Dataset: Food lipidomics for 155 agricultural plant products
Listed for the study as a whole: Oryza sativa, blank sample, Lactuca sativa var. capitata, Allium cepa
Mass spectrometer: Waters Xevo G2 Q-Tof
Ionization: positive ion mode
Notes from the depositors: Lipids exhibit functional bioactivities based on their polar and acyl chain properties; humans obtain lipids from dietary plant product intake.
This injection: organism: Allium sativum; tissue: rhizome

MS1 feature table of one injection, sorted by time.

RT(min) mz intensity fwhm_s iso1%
9.25 850.770 2.5e2 3 -
9.25 873.749 6.3e2 1 -
9.25 966.847 4.4e2 3 -
9.25 891.836 3.8e2 1 -
9.25 796.738 2.7e2 2 -
9.25 1293.430 2.3e2 3 -
9.26 758.565 3.5e2 7 -
9.26 149.932 9.2e2 4 -
9.26 151.123 6.1e2 4 -
9.26 946.842 4.9e2 2 -
9.26 958.881 4.3e2 4 -
9.26 853.800 4.0e2 2 62
9.26 921.881 3.5e2 5 -
9.26 217.104 3.1e2 3 -
9.27 981.856 7.2e2 3 -
9.27 968.879 5.4e2 2 -
9.27 183.150 5.0e2 6 -
9.27 409.379 4.4e2 1 -
9.27 960.825 3.7e2 4 -
9.27 982.889 8.7e2 2 -
9.27 338.341 4.4e2 8 -
9.27 918.836 4.2e2 2 -
9.27 199.170 2.6e2 4 -
9.28 980.864 9.1e2 3 70
9.28 723.685 7.6e2 3 -
9.28 919.845 5.6e2 5 -
9.28 986.862 3.5e2 4 -
9.28 721.664 2.9e2 8 -
9.28 893.828 2.9e2 4 -
9.28 1070.898 2.5e2 6 -
9.29 1024.890 6.2e2 4 -
9.29 920.863 6.0e2 2 -
9.29 219.174 4.1e2 3 -
9.30 279.161 3.6e2 3 -
9.30 125.105 3.3e2 4 -
9.31 906.854 5.7e2 5 36
9.31 1070.933 4.2e2 4 -
9.31 1010.891 3.0e2 5 76
9.32 251.181 2.9e2 4 -
9.32 762.702 3.2e2 3 -
